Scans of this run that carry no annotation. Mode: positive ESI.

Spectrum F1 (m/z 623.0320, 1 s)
| m/z | rel. int. |
|---|---|
| 289.9301 | 6 |
| 331.9437 | 10 |
| 351.9501 | 7 |
| 353.9460 | 4 |
| 393.9633 | 17 |
| 413.9694 | 11 |
| 415.9655 | 13 |
| 455.9814 | 17 |
| 457.9785 | 4 |
| 475.9886 | 17 |
| 477.9854 | 33 |
| 478.9847 | 4 |
| 540.0035 | 84 |
| 541.0065 | 9 |
| 558.0150 | 26 |
| 623.0321 | 100 |

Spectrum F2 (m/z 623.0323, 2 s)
| m/z | rel. int. |
|---|---|
| 269.9218 | 4 |
| 289.9302 | 5 |
| 331.9428 | 10 |
| 351.9506 | 8 |
| 353.9449 | 4 |
| 393.9634 | 17 |
| 413.9709 | 11 |
| 415.9651 | 11 |
| 455.9821 | 16 |
| 457.9789 | 6 |
| 475.9901 | 17 |
| 477.9846 | 31 |
| 540.0032 | 82 |
| 541.0061 | 10 |
| 558.0145 | 26 |
| 623.0312 | 100 |

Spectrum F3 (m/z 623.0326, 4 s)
| m/z | rel. int. |
|---|---|
| 269.9232 | 4 |
| 289.9300 | 5 |
| 290.9147 | 4 |
| 291.9241 | 4 |
| 331.9434 | 9 |
| 351.9498 | 6 |
| 353.9446 | 4 |
| 373.9572 | 4 |
| 393.9626 | 19 |
| 413.9705 | 13 |
| 415.9656 | 13 |
| 455.9811 | 16 |
| 457.9786 | 5 |
| 475.9897 | 17 |
| 477.9854 | 32 |
| 478.9854 | 4 |
| 540.0040 | 85 |
| 541.0057 | 9 |
| 558.0149 | 28 |
| 623.0320 | 100 |

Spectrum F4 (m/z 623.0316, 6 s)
| m/z | rel. int. |
|---|---|
| 289.9287 | 5 |
| 329.9468 | 4 |
| 331.9432 | 9 |
| 351.9499 | 7 |
| 353.9449 | 4 |
| 393.9621 | 19 |
| 395.9568 | 4 |
| 413.9704 | 13 |
| 415.9659 | 11 |
| 455.9819 | 17 |
| 457.9769 | 5 |
| 475.9893 | 20 |
| 477.9846 | 32 |
| 540.0035 | 87 |
| 541.0061 | 9 |
| 558.0156 | 27 |
| 623.0319 | 100 |

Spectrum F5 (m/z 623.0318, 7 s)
| m/z | rel. int. |
|---|---|
| 269.9221 | 4 |
| 289.9285 | 4 |
| 331.9416 | 8 |
| 351.9504 | 6 |
| 393.9631 | 18 |
| 413.9698 | 11 |
| 415.9656 | 12 |
| 455.9824 | 14 |
| 457.9798 | 5 |
| 475.9894 | 17 |
| 477.9848 | 31 |
| 478.9827 | 4 |
| 540.0034 | 83 |
| 541.0065 | 8 |
| 558.0153 | 28 |
| 623.0314 | 100 |

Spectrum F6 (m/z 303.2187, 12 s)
| m/z | rel. int. |
|---|---|
| 105.0395 | 8 |
| 107.0548 | 13 |
| 119.0563 | 9 |
| 135.0883 | 10 |
| 138.9456 | 9 |
| 154.9424 | 22 |
| 159.0931 | 8 |
| 172.9550 | 9 |
| 182.9405 | 42 |
| 183.9431 | 15 |
| 184.9393 | 19 |
| 190.9673 | 29 |
| 192.9650 | 9 |
| 196.9684 | 9 |
| 200.9523 | 50 |
| 201.9532 | 16 |
| 202.9510 | 23 |
| 218.9648 | 100 |
| 219.9661 | 27 |
| 220.9631 | 26 |
| 221.9655 | 8 |
| 232.9918 | 15 |

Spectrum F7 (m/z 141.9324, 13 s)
| m/z | rel. int. |
|---|---|
| 65.9818 | 24 |
| 71.0249 | 16 |
| 81.0103 | 22 |
| 84.9267 | 22 |
| 91.0223 | 61 |
| 94.0276 | 16 |
| 97.0469 | 60 |
| 103.0219 | 22 |
| 104.0159 | 22 |
| 109.0096 | 46 |
| 118.0075 | 19 |
| 118.0363 | 16 |
| 120.0469 | 17 |
| 123.0255 | 100 |
| 127.9891 | 22 |
| 130.0368 | 69 |
| 131.0373 | 17 |
| 132.0549 | 25 |
| 135.0539 | 82 |
| 140.0353 | 16 |

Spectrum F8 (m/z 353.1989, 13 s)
| m/z | rel. int. |
|---|---|
| 138.9455 | 8 |
| 154.9433 | 11 |
| 156.9400 | 4 |
| 162.9719 | 10 |
| 172.9558 | 6 |
| 182.9412 | 49 |
| 183.9427 | 10 |
| 184.9389 | 17 |
| 190.9672 | 14 |
| 192.9648 | 6 |
| 198.9200 | 7 |
| 200.9534 | 51 |
| 201.9536 | 9 |
| 202.9541 | 9 |
| 216.9296 | 5 |
| 218.9646 | 100 |
| 219.9664 | 24 |
| 220.9629 | 24 |
| 234.9433 | 6 |
| 254.0388 | 5 |
| 296.9295 | 5 |
| 332.9509 | 7 |

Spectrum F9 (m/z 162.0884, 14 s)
| m/z | rel. int. |
|---|---|
| 58.0280 | 2 |
| 60.0453 | 2 |
| 60.9894 | 1 |
| 69.0074 | 1 |
| 84.9936 | 5 |
| 88.0425 | 1 |
| 101.0275 | 1 |
| 102.0599 | 23 |
| 103.0082 | 12 |
| 103.0601 | 2 |
| 104.0108 | 1 |
| 114.0613 | 1 |
| 116.0777 | 18 |
| 117.0282 | 1 |
| 117.0804 | 1 |
| 119.9587 | 1 |
| 128.0783 | 1 |
| 130.0570 | 2 |
| 142.0604 | 1 |
| 160.0726 | 8 |
| 160.1035 | 1 |
| 162.0883 | 100 |

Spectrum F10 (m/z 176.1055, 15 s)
| m/z | rel. int. |
|---|---|
| 70.0285 | 3 |
| 71.0131 | 7 |
| 75.0086 | 9 |
| 84.0470 | 8 |
| 84.9944 | 91 |
| 88.9894 | 4 |
| 91.0197 | 3 |
| 98.0655 | 4 |
| 99.0111 | 4 |
| 100.0797 | 4 |
| 102.0236 | 11 |
| 114.0614 | 18 |
| 116.0789 | 17 |
| 117.0252 | 20 |
| 118.0325 | 5 |
| 127.0341 | 3 |
| 128.0800 | 20 |
| 129.0819 | 4 |
| 142.0603 | 6 |
| 144.0749 | 8 |
| 174.0897 | 78 |
| 176.1053 | 100 |

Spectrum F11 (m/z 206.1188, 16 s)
| m/z | rel. int. |
|---|---|
| 68.9956 | 3 |
| 71.0134 | 2 |
| 72.9920 | 4 |
| 74.0004 | 4 |
| 82.0301 | 5 |
| 82.9782 | 23 |
| 84.9948 | 10 |
| 87.0105 | 36 |
| 88.0184 | 26 |
| 88.9905 | 8 |
| 89.0262 | 12 |
| 94.0327 | 3 |
| 99.0618 | 2 |
| 101.0273 | 3 |
| 103.0439 | 2 |
| 115.0099 | 37 |
| 116.0111 | 2 |
| 119.0411 | 14 |
| 128.0418 | 4 |
| 146.0915 | 17 |
| 147.0400 | 14 |
| 206.1189 | 100 |

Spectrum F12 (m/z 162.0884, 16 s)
| m/z | rel. int. |
|---|---|
| 71.0264 | 2 |
| 75.0100 | 2 |
| 84.9954 | 6 |
| 86.0266 | 2 |
| 88.0437 | 2 |
| 98.0275 | 1 |
| 98.0620 | 1 |
| 100.0455 | 1 |
| 102.0605 | 19 |
| 103.0081 | 12 |
| 105.0427 | 1 |
| 115.0338 | 2 |
| 116.0778 | 22 |
| 117.0852 | 2 |
| 119.9604 | 1 |
| 121.0588 | 1 |
| 128.0797 | 2 |
| 130.0592 | 2 |
| 157.0109 | 1 |
| 160.0741 | 7 |
| 160.1088 | 1 |
| 162.0883 | 100 |

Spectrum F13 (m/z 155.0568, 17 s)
| m/z | rel. int. |
|---|---|
| 68.0121 | 3 |
| 95.0277 | 20 |
| 109.0457 | 100 |
| 110.0531 | 63 |
| 111.0590 | 7 |
| 137.0441 | 8 |
| 155.0565 | 41 |

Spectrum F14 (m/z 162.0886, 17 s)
| m/z | rel. int. |
|---|---|
| 69.0076 | 4 |
| 84.9942 | 5 |
| 88.0469 | 4 |
| 101.0281 | 3 |
| 102.0599 | 24 |
| 103.0073 | 12 |
| 103.0613 | 4 |
| 109.0072 | 5 |
| 116.0776 | 20 |
| 119.8874 | 4 |
| 121.0573 | 5 |
| 131.0551 | 3 |
| 144.0593 | 6 |
| 160.0717 | 8 |
| 162.0888 | 100 |

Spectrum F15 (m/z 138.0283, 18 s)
| m/z | rel. int. |
|---|---|
| 65.0010 | 4 |
| 77.9987 | 10 |
| 79.0067 | 11 |
| 80.0146 | 2 |
| 92.0168 | 49 |
| 93.0237 | 20 |
| 94.0326 | 57 |
| 95.0367 | 4 |
| 96.0121 | 7 |
| 110.0304 | 16 |
| 125.0186 | 3 |
| 136.0128 | 5 |
| 138.0282 | 100 |

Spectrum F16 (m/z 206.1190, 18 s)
| m/z | rel. int. |
|---|---|
| 72.9947 | 6 |
| 82.9784 | 15 |
| 84.9255 | 11 |
| 84.9946 | 17 |
| 87.0103 | 54 |
| 88.0185 | 31 |
| 88.9894 | 6 |
| 89.0241 | 7 |
| 114.0625 | 9 |
| 115.0091 | 33 |
| 119.0429 | 5 |
| 120.0529 | 7 |
| 144.0519 | 5 |
| 146.0355 | 7 |
| 146.0905 | 20 |
| 147.0389 | 18 |
| 160.0877 | 6 |
| 161.0232 | 6 |
| 182.9579 | 5 |
| 185.9461 | 5 |
| 204.0843 | 5 |
| 206.1197 | 100 |

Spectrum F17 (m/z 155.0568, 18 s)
| m/z | rel. int. |
|---|---|
| 95.0274 | 17 |
| 109.0457 | 100 |
| 110.0533 | 66 |
| 111.0603 | 8 |
| 137.0443 | 9 |
| 155.0570 | 39 |

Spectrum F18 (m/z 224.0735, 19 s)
| m/z | rel. int. |
|---|---|
| 103.0235 | 12 |
| 116.0202 | 4 |
| 117.0286 | 6 |
| 118.0357 | 49 |
| 131.0213 | 7 |
| 133.0255 | 6 |
| 136.0235 | 4 |
| 137.0379 | 7 |
| 146.0344 | 79 |
| 147.0416 | 15 |
| 149.0344 | 4 |
| 151.0500 | 32 |
| 152.0534 | 4 |
| 153.0288 | 4 |
| 160.0524 | 4 |
| 161.0235 | 39 |
| 162.0318 | 6 |
| 163.0519 | 11 |
| 176.0493 | 45 |
| 178.0636 | 100 |
| 179.0639 | 7 |
| 209.0750 | 5 |

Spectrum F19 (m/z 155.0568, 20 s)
| m/z | rel. int. |
|---|---|
| 95.0285 | 18 |
| 109.0460 | 100 |
| 110.0538 | 52 |
| 111.0598 | 7 |
| 137.0444 | 8 |
| 155.0571 | 40 |

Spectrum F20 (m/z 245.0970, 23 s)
| m/z | rel. int. |
|---|---|
| 126.0255 | 4 |
| 136.0363 | 4 |
| 137.0444 | 34 |
| 138.0285 | 8 |
| 138.0472 | 7 |
| 150.0546 | 18 |
| 151.0614 | 10 |
| 155.0546 | 5 |
| 163.0625 | 9 |
| 166.0528 | 6 |
| 168.0648 | 7 |
| 169.0512 | 4 |
| 183.0549 | 4 |
| 184.0633 | 24 |
| 185.0719 | 4 |
| 186.0786 | 100 |
| 187.0836 | 9 |
| 199.0511 | 6 |
| 199.0866 | 9 |
| 209.0719 | 10 |
| 230.0710 | 30 |
| 245.0958 | 50 |

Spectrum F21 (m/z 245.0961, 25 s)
| m/z | rel. int. |
|---|---|
| 110.0308 | 6 |
| 137.0444 | 28 |
| 138.0491 | 6 |
| 149.0474 | 3 |
| 150.0535 | 14 |
| 151.0604 | 11 |
| 154.0557 | 4 |
| 155.0335 | 4 |
| 155.0567 | 7 |
| 163.0633 | 5 |
| 168.0645 | 4 |
| 183.0560 | 5 |
| 184.0634 | 18 |
| 185.0652 | 9 |
| 186.0790 | 100 |
| 187.0825 | 7 |
| 194.0471 | 6 |
| 199.0517 | 9 |
| 199.0853 | 8 |
| 209.0721 | 12 |
| 230.0723 | 30 |
| 245.0979 | 53 |

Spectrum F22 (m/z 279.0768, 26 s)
| m/z | rel. int. |
|---|---|
| 92.0169 | 32 |
| 93.0221 | 4 |
| 95.0281 | 4 |
| 108.0139 | 61 |
| 109.0169 | 4 |
| 122.0429 | 7 |
| 124.0585 | 100 |
| 125.0613 | 6 |
| 155.9865 | 47 |
| 186.0115 | 35 |
| 204.0235 | 50 |
| 213.0941 | 21 |
| 279.0764 | 14 |

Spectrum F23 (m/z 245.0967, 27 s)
| m/z | rel. int. |
|---|---|
| 110.0303 | 6 |
| 123.0387 | 7 |
| 136.0376 | 8 |
| 137.0440 | 31 |
| 138.0499 | 5 |
| 149.0444 | 6 |
| 150.0542 | 24 |
| 153.0376 | 5 |
| 155.0558 | 7 |
| 163.0594 | 8 |
| 166.0510 | 5 |
| 168.0658 | 5 |
| 183.0565 | 9 |
| 184.0624 | 27 |
| 185.0680 | 10 |
| 186.0786 | 100 |
| 187.0804 | 10 |
| 199.0589 | 5 |
| 199.0845 | 7 |
| 209.0707 | 14 |
| 230.0711 | 34 |
| 245.0967 | 52 |

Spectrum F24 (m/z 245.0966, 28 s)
| m/z | rel. int. |
|---|---|
| 111.0385 | 7 |
| 123.0403 | 7 |
| 137.0445 | 28 |
| 138.0289 | 6 |
| 138.0496 | 9 |
| 150.0509 | 12 |
| 153.0400 | 7 |
| 155.0581 | 12 |
| 163.0620 | 9 |
| 166.0484 | 4 |
| 168.0658 | 7 |
| 169.0490 | 7 |
| 183.0547 | 9 |
| 184.0633 | 28 |
| 185.0698 | 14 |
| 186.0777 | 100 |
| 187.0815 | 8 |
| 199.0515 | 4 |
| 199.0866 | 7 |
| 209.0723 | 9 |
| 230.0710 | 34 |
| 245.0969 | 38 |

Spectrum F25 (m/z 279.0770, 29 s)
| m/z | rel. int. |
|---|---|
| 65.0008 | 6 |
| 92.0168 | 26 |
| 93.0238 | 6 |
| 95.0274 | 6 |
| 108.0138 | 53 |
| 109.0170 | 3 |
| 122.0420 | 11 |
| 123.0505 | 4 |
| 124.0587 | 100 |
| 125.0626 | 8 |
| 155.9862 | 40 |
| 163.0533 | 3 |
| 186.0118 | 33 |
| 194.9141 | 5 |
| 204.0229 | 29 |
| 205.0270 | 4 |
| 212.9283 | 4 |
| 213.0938 | 13 |
| 279.0772 | 12 |

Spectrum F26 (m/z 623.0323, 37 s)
| m/z | rel. int. |
|---|---|
| 289.9300 | 6 |
| 291.9261 | 4 |
| 331.9432 | 10 |
| 351.9500 | 7 |
| 353.9445 | 4 |
| 393.9633 | 18 |
| 413.9691 | 12 |
| 415.9669 | 11 |
| 455.9824 | 16 |
| 457.9758 | 5 |
| 475.9883 | 17 |
| 477.9845 | 31 |
| 540.0034 | 84 |
| 541.0068 | 9 |
| 558.0153 | 28 |
| 623.0319 | 100 |

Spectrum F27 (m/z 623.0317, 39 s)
| m/z | rel. int. |
|---|---|
| 269.9226 | 4 |
| 289.9297 | 6 |
| 331.9433 | 10 |
| 351.9506 | 7 |
| 353.9466 | 5 |
| 393.9629 | 19 |
| 395.9591 | 4 |
| 413.9695 | 14 |
| 415.9666 | 12 |
| 455.9819 | 17 |
| 457.9783 | 7 |
| 475.9889 | 19 |
| 477.9844 | 34 |
| 478.9840 | 4 |
| 540.0038 | 91 |
| 541.0057 | 10 |
| 558.0150 | 30 |
| 623.0322 | 100 |

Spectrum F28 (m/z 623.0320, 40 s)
| m/z | rel. int. |
|---|---|
| 289.9294 | 6 |
| 290.9144 | 4 |
| 329.9471 | 4 |
| 331.9440 | 9 |
| 351.9501 | 8 |
| 353.9476 | 4 |
| 393.9626 | 17 |
| 413.9699 | 11 |
| 415.9660 | 12 |
| 455.9823 | 15 |
| 457.9790 | 5 |
| 475.9887 | 22 |
| 477.9852 | 34 |
| 540.0042 | 78 |
| 541.0074 | 10 |
| 558.0153 | 25 |
| 623.0317 | 100 |

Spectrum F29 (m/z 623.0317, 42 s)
| m/z | rel. int. |
|---|---|
| 269.9220 | 4 |
| 289.9310 | 6 |
| 331.9436 | 11 |
| 351.9506 | 7 |
| 353.9470 | 4 |
| 393.9637 | 17 |
| 413.9701 | 13 |
| 415.9660 | 11 |
| 455.9814 | 16 |
| 457.9765 | 5 |
| 475.9892 | 18 |
| 477.9851 | 32 |
| 540.0038 | 90 |
| 541.0055 | 10 |
| 558.0152 | 28 |
| 623.0322 | 100 |

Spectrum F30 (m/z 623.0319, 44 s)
| m/z | rel. int. |
|---|---|
| 269.9229 | 4 |
| 289.9302 | 4 |
| 331.9423 | 10 |
| 351.9510 | 5 |
| 353.9446 | 4 |
| 393.9622 | 18 |
| 413.9707 | 10 |
| 415.9666 | 11 |
| 455.9817 | 13 |
| 457.9800 | 5 |
| 475.9899 | 16 |
| 477.9846 | 28 |
| 478.9865 | 4 |
| 540.0038 | 81 |
| 541.0052 | 10 |
| 558.0148 | 26 |
| 623.0308 | 100 |

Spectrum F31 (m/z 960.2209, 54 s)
| m/z | rel. int. |
|---|---|
| 323.1927 | 4 |
| 325.2018 | 4 |
| 337.1693 | 5 |
| 339.1826 | 72 |
| 340.1879 | 13 |
| 341.1968 | 71 |
| 342.2024 | 14 |
| 343.2074 | 4 |
| 357.1945 | 9 |
| 358.2056 | 6 |
| 532.5587 | 4 |
| 644.0130 | 100 |
| 645.0148 | 16 |
| 646.0203 | 5 |

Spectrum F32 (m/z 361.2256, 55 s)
| m/z | rel. int. |
|---|---|
| 100.9411 | 3 |
| 119.0549 | 3 |
| 141.0412 | 3 |
| 145.0759 | 3 |
| 147.0545 | 3 |
| 156.0698 | 3 |
| 159.0911 | 4 |
| 169.0735 | 3 |
| 188.9006 | 3 |
| 197.1091 | 4 |
| 199.1256 | 5 |
| 211.1270 | 3 |
| 214.8951 | 3 |
| 221.0300 | 3 |
| 225.1447 | 3 |
| 239.0379 | 3 |
| 253.1784 | 3 |
| 283.1989 | 5 |
| 313.9305 | 3 |
| 343.2174 | 3 |
| 359.2101 | 12 |
| 361.2257 | 100 |

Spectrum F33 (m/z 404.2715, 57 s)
| m/z | rel. int. |
|---|---|
| 115.0141 | 3 |
| 130.9745 | 5 |
| 145.0729 | 3 |
| 147.0573 | 4 |
| 161.0717 | 6 |
| 183.0906 | 3 |
| 186.9529 | 3 |
| 188.9372 | 4 |
| 230.1741 | 3 |
| 236.1141 | 3 |
| 248.1834 | 3 |
| 250.9264 | 3 |
| 357.1638 | 4 |
| 374.2554 | 3 |
| 390.2105 | 29 |
| 404.2721 | 100 |

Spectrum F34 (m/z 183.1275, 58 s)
| m/z | rel. int. |
|---|---|
| 72.0452 | 100 |
| 84.9251 | 11 |
| 95.9410 | 4 |
| 97.9375 | 12 |
| 108.9260 | 4 |
| 113.9309 | 13 |
| 118.9136 | 10 |
| 131.9490 | 5 |
| 141.9333 | 5 |
| 159.9407 | 6 |
| 176.9577 | 15 |

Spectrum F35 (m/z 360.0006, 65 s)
| m/z | rel. int. |
|---|---|
| 95.0517 | 31 |
| 119.0573 | 35 |
| 121.0720 | 28 |
| 133.0724 | 40 |
| 149.0652 | 26 |
| 156.0663 | 36 |
| 157.0763 | 41 |
| 161.1089 | 31 |
| 211.0930 | 43 |
| 236.1387 | 36 |
| 271.2000 | 34 |
| 297.8453 | 25 |
| 341.1625 | 25 |
| 357.1952 | 100 |
| 358.1989 | 73 |

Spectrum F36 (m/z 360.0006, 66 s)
| m/z | rel. int. |
|---|---|
| 157.0844 | 30 |
| 161.0776 | 36 |
| 162.0771 | 25 |
| 174.8756 | 32 |
| 197.1093 | 23 |
| 256.8895 | 26 |
| 294.9102 | 29 |
| 297.9804 | 22 |
| 304.8934 | 22 |
| 313.8336 | 24 |
| 338.9077 | 31 |
| 344.8957 | 23 |
| 357.1910 | 100 |
| 358.1997 | 76 |

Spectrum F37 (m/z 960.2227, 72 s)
| m/z | rel. int. |
|---|---|
| 325.2037 | 4 |
| 337.1731 | 5 |
| 339.1833 | 60 |
| 340.1887 | 16 |
| 341.1990 | 43 |
| 342.2002 | 7 |
| 343.2152 | 9 |
| 345.2271 | 5 |
| 644.0118 | 100 |
| 645.0135 | 12 |
| 646.0233 | 4 |

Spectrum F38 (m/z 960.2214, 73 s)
| m/z | rel. int. |
|---|---|
| 325.1999 | 4 |
| 339.1830 | 84 |
| 340.1889 | 23 |
| 341.1960 | 55 |
| 342.2020 | 6 |
| 343.2174 | 9 |
| 357.1948 | 9 |
| 373.1980 | 3 |
| 594.7432 | 3 |
| 622.0533 | 4 |
| 644.0104 | 100 |
| 645.0146 | 13 |

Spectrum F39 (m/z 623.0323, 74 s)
| m/z | rel. int. |
|---|---|
| 269.9223 | 4 |
| 289.9289 | 5 |
| 290.9132 | 4 |
| 331.9420 | 10 |
| 351.9507 | 8 |
| 393.9625 | 20 |
| 413.9698 | 12 |
| 415.9656 | 12 |
| 455.9819 | 17 |
| 457.9794 | 4 |
| 475.9895 | 18 |
| 477.9847 | 33 |
| 540.0031 | 85 |
| 541.0083 | 9 |
| 558.0150 | 28 |
| 559.0165 | 4 |
| 623.0317 | 100 |

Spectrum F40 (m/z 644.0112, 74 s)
| m/z | rel. int. |
|---|---|
| 158.9397 | 5 |
| 325.2014 | 60 |
| 326.2037 | 12 |
| 327.2184 | 100 |
| 328.2223 | 32 |
| 339.1820 | 15 |
| 341.1969 | 26 |
| 342.2083 | 8 |
| 343.2099 | 14 |
| 357.2098 | 7 |
| 359.2105 | 6 |
| 387.1779 | 6 |
| 602.0199 | 27 |
| 622.0306 | 12 |
| 644.0135 | 63 |

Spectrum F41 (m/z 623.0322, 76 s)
| m/z | rel. int. |
|---|---|
| 269.9226 | 4 |
| 287.9348 | 4 |
| 289.9296 | 6 |
| 290.9148 | 4 |
| 331.9431 | 10 |
| 351.9494 | 7 |
| 353.9468 | 4 |
| 393.9625 | 18 |
| 413.9703 | 13 |
| 415.9655 | 12 |
| 455.9825 | 15 |
| 457.9756 | 5 |
| 475.9894 | 19 |
| 477.9841 | 31 |
| 540.0035 | 82 |
| 541.0087 | 10 |
| 558.0150 | 29 |
| 623.0319 | 100 |

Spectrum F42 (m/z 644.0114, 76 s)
| m/z | rel. int. |
|---|---|
| 304.8848 | 7 |
| 325.2007 | 63 |
| 326.2003 | 13 |
| 327.2180 | 100 |
| 328.2224 | 16 |
| 337.1613 | 5 |
| 339.1831 | 21 |
| 341.1943 | 24 |
| 342.2007 | 7 |
| 343.2180 | 11 |
| 345.0154 | 4 |
| 470.9480 | 4 |
| 563.0256 | 4 |
| 602.0180 | 33 |
| 603.0316 | 5 |
| 622.0298 | 11 |
| 644.0095 | 64 |

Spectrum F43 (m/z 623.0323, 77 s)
| m/z | rel. int. |
|---|---|
| 289.9288 | 6 |
| 331.9431 | 9 |
| 351.9494 | 7 |
| 373.9568 | 4 |
| 393.9630 | 17 |
| 413.9695 | 12 |
| 415.9657 | 10 |
| 455.9818 | 17 |
| 457.9798 | 5 |
| 475.9890 | 19 |
| 477.9845 | 30 |
| 540.0038 | 79 |
| 541.0052 | 10 |
| 558.0154 | 26 |
| 623.0314 | 100 |

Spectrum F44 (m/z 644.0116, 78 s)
| m/z | rel. int. |
|---|---|
| 204.8694 | 6 |
| 325.2010 | 80 |
| 326.2110 | 7 |
| 327.2191 | 100 |
| 328.2214 | 15 |
| 329.1895 | 7 |
| 339.1828 | 15 |
| 341.1960 | 41 |
| 342.1989 | 7 |
| 343.2140 | 13 |
| 421.0065 | 5 |
| 602.0187 | 19 |
| 644.0087 | 79 |

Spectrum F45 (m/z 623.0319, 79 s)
| m/z | rel. int. |
|---|---|
| 269.9218 | 4 |
| 289.9290 | 5 |
| 290.9140 | 4 |
| 291.9259 | 4 |
| 329.9460 | 4 |
| 331.9423 | 10 |
| 351.9504 | 9 |
| 353.9481 | 5 |
| 393.9621 | 20 |
| 395.9603 | 4 |
| 413.9702 | 14 |
| 415.9669 | 12 |
| 455.9826 | 18 |
| 457.9790 | 6 |
| 475.9890 | 23 |
| 477.9847 | 37 |
| 540.0042 | 93 |
| 541.0066 | 11 |
| 558.0143 | 30 |
| 623.0316 | 100 |

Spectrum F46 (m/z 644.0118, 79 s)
| m/z | rel. int. |
|---|---|
| 325.2025 | 67 |
| 326.2026 | 12 |
| 327.2194 | 100 |
| 328.2212 | 14 |
| 329.1577 | 5 |
| 339.1833 | 42 |
| 340.1832 | 9 |
| 341.1935 | 25 |
| 342.2007 | 19 |
| 343.2119 | 12 |
| 346.9561 | 6 |
| 602.0162 | 25 |
| 644.0045 | 47 |

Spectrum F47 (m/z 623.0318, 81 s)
| m/z | rel. int. |
|---|---|
| 269.9208 | 4 |
| 289.9294 | 6 |
| 290.9138 | 4 |
| 331.9439 | 10 |
| 351.9499 | 9 |
| 373.9554 | 4 |
| 393.9619 | 19 |
| 395.9592 | 4 |
| 413.9705 | 10 |
| 415.9642 | 11 |
| 455.9819 | 15 |
| 457.9801 | 6 |
| 475.9889 | 21 |
| 477.9839 | 34 |
| 478.9823 | 4 |
| 540.0040 | 87 |
| 541.0060 | 9 |
| 558.0150 | 28 |
| 623.0315 | 100 |

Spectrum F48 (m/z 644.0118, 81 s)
| m/z | rel. int. |
|---|---|
| 311.1483 | 6 |
| 323.1862 | 10 |
| 325.2013 | 61 |
| 326.2084 | 14 |
| 327.2179 | 100 |
| 328.2205 | 19 |
| 329.2257 | 6 |
| 339.1845 | 18 |
| 341.1978 | 23 |
| 342.2015 | 7 |
| 343.1769 | 10 |
| 343.2094 | 9 |
| 396.8860 | 5 |
| 401.1714 | 4 |
| 582.0420 | 4 |
| 602.0210 | 26 |
| 622.0387 | 5 |
| 644.0145 | 47 |

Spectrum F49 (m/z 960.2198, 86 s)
| m/z | rel. int. |
|---|---|
| 327.2102 | 4 |
| 337.1605 | 3 |
| 339.1815 | 60 |
| 340.1840 | 25 |
| 341.1969 | 60 |
| 342.2057 | 6 |
| 343.2065 | 13 |
| 344.2126 | 4 |
| 345.2289 | 4 |
| 357.1941 | 16 |
| 359.2192 | 4 |
| 509.1226 | 3 |
| 644.0082 | 100 |
| 645.0182 | 13 |
| 694.8731 | 4 |

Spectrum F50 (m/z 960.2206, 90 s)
| m/z | rel. int. |
|---|---|
| 325.1996 | 5 |
| 339.1823 | 71 |
| 340.1857 | 17 |
| 341.1574 | 3 |
| 341.1984 | 62 |
| 342.2044 | 14 |
| 343.1857 | 6 |
| 343.2164 | 13 |
| 357.1901 | 7 |
| 622.0391 | 5 |
| 644.0101 | 100 |
| 645.0127 | 18 |
| 646.0280 | 3 |

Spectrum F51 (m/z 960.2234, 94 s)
| m/z | rel. int. |
|---|---|
| 200.9347 | 3 |
| 325.1983 | 4 |
| 339.1826 | 70 |
| 340.1849 | 24 |
| 341.1972 | 60 |
| 342.2003 | 11 |
| 343.2105 | 11 |
| 357.1941 | 11 |
| 359.2126 | 3 |
| 462.2555 | 3 |
| 622.0236 | 4 |
| 624.0576 | 3 |
| 644.0079 | 100 |
| 645.0110 | 21 |

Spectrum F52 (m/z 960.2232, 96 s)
| m/z | rel. int. |
|---|---|
| 339.1829 | 68 |
| 340.1851 | 23 |
| 341.1985 | 49 |
| 342.2055 | 11 |
| 343.2181 | 9 |
| 344.2167 | 4 |
| 357.1925 | 11 |
| 361.2296 | 3 |
| 600.0696 | 4 |
| 622.0265 | 6 |
| 644.0112 | 100 |
| 645.0123 | 16 |
| 646.0255 | 5 |
| 759.3494 | 3 |

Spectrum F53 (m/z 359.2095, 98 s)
| m/z | rel. int. |
|---|---|
| 147.0923 | 4 |
| 171.0682 | 2 |
| 171.0968 | 4 |
| 183.0933 | 2 |
| 224.0516 | 2 |
| 253.1803 | 2 |
| 331.0272 | 2 |
| 357.1938 | 12 |
| 359.2102 | 100 |

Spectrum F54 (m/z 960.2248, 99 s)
| m/z | rel. int. |
|---|---|
| 90.9418 | 4 |
| 157.0622 | 4 |
| 305.1644 | 4 |
| 325.2015 | 4 |
| 339.1809 | 70 |
| 340.1858 | 25 |
| 341.1977 | 62 |
| 342.2007 | 11 |
| 343.2125 | 8 |
| 357.1923 | 15 |
| 627.1049 | 5 |
| 644.0124 | 100 |
| 645.0148 | 22 |

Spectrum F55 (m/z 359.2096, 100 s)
| m/z | rel. int. |
|---|---|
| 91.0214 | 3 |
| 131.0600 | 2 |
| 133.0753 | 4 |
| 135.0527 | 3 |
| 135.0893 | 2 |
| 159.0939 | 3 |
| 176.9172 | 2 |
| 177.0640 | 3 |
| 181.0813 | 3 |
| 191.0801 | 2 |
| 206.9160 | 2 |
| 211.1271 | 3 |
| 225.1061 | 2 |
| 243.0650 | 2 |
| 298.9037 | 2 |
| 339.1812 | 3 |
| 340.1886 | 2 |
| 357.1906 | 12 |
| 359.2098 | 100 |

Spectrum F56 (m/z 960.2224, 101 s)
| m/z | rel. int. |
|---|---|
| 339.1821 | 80 |
| 340.1882 | 16 |
| 341.1988 | 50 |
| 342.2014 | 13 |
| 343.2145 | 14 |
| 344.2149 | 4 |
| 345.2217 | 4 |
| 357.1879 | 9 |
| 387.1744 | 4 |
| 644.0121 | 100 |
| 645.0161 | 13 |

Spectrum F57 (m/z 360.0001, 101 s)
| m/z | rel. int. |
|---|---|
| 121.0718 | 14 |
| 123.0888 | 13 |
| 133.0709 | 14 |
| 135.0902 | 14 |
| 151.0510 | 12 |
| 155.0613 | 15 |
| 180.8643 | 12 |
| 185.1110 | 13 |
| 188.8948 | 19 |
| 197.1125 | 13 |
| 281.1799 | 12 |
| 290.9789 | 15 |
| 292.9101 | 12 |
| 299.1820 | 17 |
| 317.2030 | 12 |
| 319.8949 | 12 |
| 339.1862 | 12 |
| 357.1945 | 100 |
| 358.1952 | 59 |

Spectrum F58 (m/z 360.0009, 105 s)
| m/z | rel. int. |
|---|---|
| 135.0911 | 14 |
| 143.0603 | 18 |
| 149.0771 | 18 |
| 171.0962 | 14 |
| 173.0754 | 12 |
| 178.9108 | 15 |
| 214.8971 | 14 |
| 215.1248 | 22 |
| 223.9806 | 12 |
| 231.1203 | 13 |
| 253.1870 | 16 |
| 301.1671 | 19 |
| 313.2105 | 15 |
| 343.1755 | 18 |
| 357.1479 | 14 |
| 357.1924 | 100 |
| 358.1970 | 55 |

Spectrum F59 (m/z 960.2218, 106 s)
| m/z | rel. int. |
|---|---|
| 325.2056 | 5 |
| 339.1812 | 83 |
| 340.1843 | 15 |
| 341.1991 | 49 |
| 342.2009 | 9 |
| 343.2052 | 4 |
| 355.1752 | 3 |
| 357.1922 | 9 |
| 358.1897 | 3 |
| 622.0242 | 5 |
| 644.0109 | 100 |
| 645.0162 | 16 |
| 646.0156 | 6 |

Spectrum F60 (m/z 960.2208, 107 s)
| m/z | rel. int. |
|---|---|
| 325.2006 | 3 |
| 339.1815 | 66 |
| 339.2908 | 5 |
| 340.1831 | 13 |
| 341.1983 | 54 |
| 342.2014 | 14 |
| 343.2119 | 12 |
| 344.2186 | 4 |
| 345.2242 | 4 |
| 357.1922 | 14 |
| 644.0121 | 100 |
| 645.0101 | 19 |

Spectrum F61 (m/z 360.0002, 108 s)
| m/z | rel. int. |
|---|---|
| 114.0261 | 19 |
| 117.0424 | 18 |
| 121.0723 | 18 |
| 175.0910 | 18 |
| 180.9116 | 18 |
| 183.0928 | 18 |
| 186.1141 | 18 |
| 214.8976 | 30 |
| 279.9656 | 22 |
| 280.8892 | 18 |
| 301.1702 | 21 |
| 301.2009 | 34 |
| 315.1475 | 19 |
| 357.1928 | 100 |
| 358.1949 | 74 |

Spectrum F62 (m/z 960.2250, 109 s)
| m/z | rel. int. |
|---|---|
| 339.1831 | 61 |
| 340.1898 | 15 |
| 341.2000 | 43 |
| 342.1995 | 12 |
| 343.2148 | 4 |
| 357.1928 | 14 |
| 358.2010 | 4 |
| 644.0114 | 100 |
| 645.0121 | 22 |

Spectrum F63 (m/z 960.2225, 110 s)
| m/z | rel. int. |
|---|---|
| 107.0557 | 4 |
| 325.2106 | 5 |
| 335.1705 | 5 |
| 339.1823 | 89 |
| 340.1876 | 20 |
| 341.1965 | 67 |
| 342.2016 | 11 |
| 343.2149 | 18 |
| 345.2290 | 5 |
| 357.1932 | 6 |
| 644.0098 | 100 |
| 645.0175 | 17 |

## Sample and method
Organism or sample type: Sarcophyton glaucum
Acquired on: maXis
Run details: material: soft coral crude extract; extract: dichloromethane-methanol (1:1); setting: Short Drop-Off; strain: S. glaucum clade F; method: C18 reverse phase, ESI positive, maXis; latitude and longitude as deposited: 7.27 N, 134.53 E
Title: Sarcophyton coral samples from Palau
Tags: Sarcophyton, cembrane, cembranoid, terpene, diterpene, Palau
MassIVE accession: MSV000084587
